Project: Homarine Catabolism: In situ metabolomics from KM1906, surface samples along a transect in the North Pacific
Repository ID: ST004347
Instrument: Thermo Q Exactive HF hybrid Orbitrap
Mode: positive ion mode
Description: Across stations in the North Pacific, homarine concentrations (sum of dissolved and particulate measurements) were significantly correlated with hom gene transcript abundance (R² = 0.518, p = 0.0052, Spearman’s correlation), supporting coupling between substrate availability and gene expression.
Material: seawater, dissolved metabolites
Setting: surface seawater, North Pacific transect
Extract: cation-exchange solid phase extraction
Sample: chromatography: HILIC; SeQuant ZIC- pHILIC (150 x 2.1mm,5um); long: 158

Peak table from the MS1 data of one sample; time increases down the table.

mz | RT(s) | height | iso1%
93.138 | 473 | 5.5e4 | -
231.134 | 473 | 2.2e4 | -
167.045 | 473 | 1.7e4 | -
135.055 | 474 | 8.2e4 | -
114.055 | 474 | 2.0e4 | -
95.019 | 474 | 1.7e4 | -
209.119 | 475 | 2.1e4 | -
139.112 | 475 | 1.9e4 | -
186.185 | 475 | 1.8e4 | -
357.880 | 475 | 1.8e4 | -
112.040 | 476 | 7.6e4 | -
230.098 | 476 | 2.2e4 | -
243.055 | 476 | 2.0e4 | -
120.056 | 477 | 4.2e4 | -
216.066 | 477 | 3.9e4 | -
107.061 | 477 | 2.8e4 | -
116.127 | 477 | 2.2e4 | -
97.051 | 477 | 2.1e4 | -
166.975 | 477 | 2.1e4 | -
188.032 | 477 | 1.9e4 | -
152.128 | 477 | 1.7e4 | -
227.201 | 477 | 1.7e4 | -
84.081 | 477 | 1.7e4 | -
227.478 | 477 | 1.7e4 | -
180.982 | 477 | 1.6e4 | -
109.040 | 478 | 3.3e4 | -
123.055 | 478 | 2.6e4 | -
98.060 | 478 | 2.1e4 | -
144.081 | 478 | 1.9e4 | -
71.069 | 478 | 1.6e4 | -
96.056 | 479 | 4.3e4 | -
218.211 | 479 | 1.9e4 | -
78.956 | 479 | 1.8e4 | -
126.074 | 479 | 1.8e4 | -
113.046 | 479 | 1.6e4 | -
252.080 | 480 | 2.5e4 | -
131.162 | 480 | 1.9e4 | -
158.137 | 480 | 1.9e4 | -
73.040 | 480 | 1.7e4 | -
251.223 | 481 | 2.5e4 | -
144.102 | 481 | 1.5e4 | -
124.100 | 482 | 6.6e4 | -
212.074 | 482 | 6.1e4 | -
89.060 | 482 | 1.8e4 | -
168.158 | 482 | 1.6e4 | -
366.373 | 483 | 1.7e4 | -
70.041 | 483 | 1.7e4 | -
169.086 | 483 | 1.6e4 | -
381.297 | 483 | 1.6e4 | -
85.051 | 484 | 3.4e4 | -
141.066 | 484 | 2.9e4 | -
159.076 | 484 | 2.2e4 | -
117.102 | 485 | 1.9e4 | -
402.885 | 485 | 1.8e4 | -
217.061 | 485 | 1.6e4 | -
93.045 | 485 | 3.3e4 | -
279.903 | 485 | 2.1e4 | -
154.086 | 485 | 2.0e4 | -
185.165 | 485 | 1.9e4 | -
222.950 | 485 | 1.6e4 | -
259.169 | 485 | 1.5e4 | -
246.243 | 485 | 1.5e4 | -
378.862 | 487 | 2.8e4 | -
356.280 | 487 | 1.6e4 | -
280.900 | 487 | 1.5e4 | -
122.071 | 487 | 1.5e4 | -
182.118 | 487 | 1.5e4 | -
124.100 | 488 | 6.7e4 | -
142.080 | 488 | 4.1e4 | -
109.076 | 488 | 2.6e4 | -
80.948 | 488 | 2.1e4 | -
130.065 | 488 | 1.6e4 | -
216.159 | 488 | 1.5e4 | -
234.918 | 488 | 2.8e4 | -
342.107 | 488 | 2.0e4 | -
390.965 | 488 | 1.8e4 | -
371.327 | 488 | 1.6e4 | -
131.045 | 489 | 1.6e4 | -
142.004 | 489 | 1.5e4 | -
186.197 | 490 | 2.5e4 | -
125.082 | 490 | 2.5e4 | -
137.984 | 490 | 2.4e4 | -
98.090 | 490 | 2.1e4 | -
438.829 | 490 | 1.7e4 | -
186.149 | 491 | 2.4e4 | -
164.981 | 491 | 2.1e4 | -
191.053 | 492 | 3.3e4 | -
395.920 | 492 | 2.5e4 | -
136.112 | 492 | 1.7e4 | -
213.094 | 492 | 1.7e4 | -
243.207 | 492 | 1.6e4 | -
96.033 | 492 | 1.5e4 | -
313.176 | 493 | 2.2e4 | -
117.066 | 493 | 2.2e4 | -
208.170 | 493 | 1.9e4 | -
194.997 | 493 | 1.5e4 | -
172.133 | 493 | 1.5e4 | -
357.098 | 495 | 1.8e4 | -
230.065 | 495 | 1.7e4 | -
198.113 | 495 | 1.5e4 | -
170.118 | 496 | 1.9e4 | -
174.994 | 496 | 1.5e4 | -
198.185 | 497 | 2.1e4 | -
227.478 | 497 | 1.8e4 | -
708.512 | 497 | 1.8e4 | -
113.060 | 497 | 1.5e4 | -
196.080 | 498 | 2.0e4 | -
318.028 | 498 | 1.8e4 | -
335.986 | 499 | 3.8e4 | -
132.066 | 499 | 2.1e4 | -
213.160 | 499 | 1.9e4 | -
140.871 | 499 | 1.8e4 | -
198.128 | 499 | 1.6e4 | -
392.960 | 499 | 1.5e4 | -
168.066 | 500 | 3.5e4 | -
185.092 | 500 | 3.5e4 | -
98.091 | 500 | 1.9e4 | -
154.086 | 500 | 1.5e4 | -
222.112 | 501 | 3.7e4 | -
207.049 | 501 | 3.4e4 | -
77.039 | 501 | 2.6e4 | -
134.081 | 501 | 2.0e4 | -
188.128 | 501 | 1.8e4 | -
164.971 | 501 | 1.5e4 | -
191.111 | 501 | 5.7e4 | -
165.924 | 501 | 3.9e4 | -
149.971 | 501 | 2.4e4 | -
110.060 | 501 | 2.2e4 | -
229.031 | 501 | 1.9e4 | -
164.046 | 501 | 1.7e4 | -
111.056 | 502 | 5.4e4 | -
178.123 | 502 | 2.4e4 | -
230.175 | 502 | 1.7e4 | -
388.212 | 502 | 1.5e4 | -
337.983 | 503 | 4.6e4 | -
113.033 | 503 | 2.9e4 | -
147.973 | 503 | 2.2e4 | -
126.091 | 503 | 1.6e4 | -
258.118 | 504 | 5.6e4 | -
139.112 | 504 | 1.9e4 | -
243.207 | 504 | 1.8e4 | -
142.869 | 504 | 1.8e4 | -
420.846 | 504 | 1.7e4 | -
167.922 | 505 | 3.9e4 | -
68.050 | 505 | 2.0e4 | -
286.117 | 505 | 1.7e4 | -
153.127 | 505 | 1.5e4 | -
213.107 | 505 | 1.5e4 | -
218.063 | 506 | 6.2e4 | -
107.050 | 506 | 3.8e4 | -
178.039 | 506 | 3.7e4 | -
176.039 | 506 | 2.1e4 | -
114.055 | 506 | 2.1e4 | -
289.248 | 506 | 1.9e4 | -
156.051 | 507 | 6.2e4 | -
138.028 | 507 | 5.8e4 | -
144.063 | 507 | 2.2e4 | -
439.891 | 507 | 1.7e4 | -
145.097 | 507 | 1.6e4 | -
262.238 | 507 | 1.6e4 | -
180.982 | 507 | 1.5e4 | -
199.018 | 508 | 3.0e4 | -
276.128 | 508 | 2.7e4 | -
331.083 | 508 | 2.1e4 | -
105.068 | 508 | 1.9e4 | -
96.056 | 509 | 4.0e4 | -
137.057 | 509 | 2.3e4 | -
243.055 | 509 | 1.9e4 | -
97.051 | 509 | 1.7e4 | -
266.181 | 509 | 1.6e4 | -
160.023 | 509 | 1.6e4 | -
193.010 | 510 | 5.6e4 | -
156.038 | 510 | 2.7e4 | -
209.013 | 510 | 2.0e4 | -
318.939 | 510 | 1.8e4 | -
115.087 | 510 | 1.7e4 | -
252.144 | 510 | 1.7e4 | -
123.067 | 510 | 1.7e4 | -
185.165 | 510 | 1.5e4 | -
148.097 | 511 | 4.0e4 | -
216.107 | 511 | 2.5e4 | -
185.076 | 511 | 2.5e4 | -
228.143 | 511 | 2.3e4 | -
680.481 | 511 | 2.2e4 | -
198.149 | 511 | 2.1e4 | -
475.894 | 511 | 2.1e4 | -
129.102 | 511 | 2.0e4 | -
251.985 | 511 | 1.6e4 | -
272.150 | 511 | 1.6e4 | -
225.087 | 511 | 1.6e4 | -
236.149 | 512 | 4.2e4 | -
174.039 | 512 | 2.2e4 | -
136.112 | 512 | 2.2e4 | -
227.479 | 512 | 2.2e4 | -
140.054 | 512 | 2.0e4 | -
126.092 | 512 | 1.7e4 | -
153.077 | 512 | 1.6e4 | -
106.066 | 513 | 2.1e4 | -
127.075 | 513 | 1.8e4 | -
166.050 | 514 | 7.5e4 | -
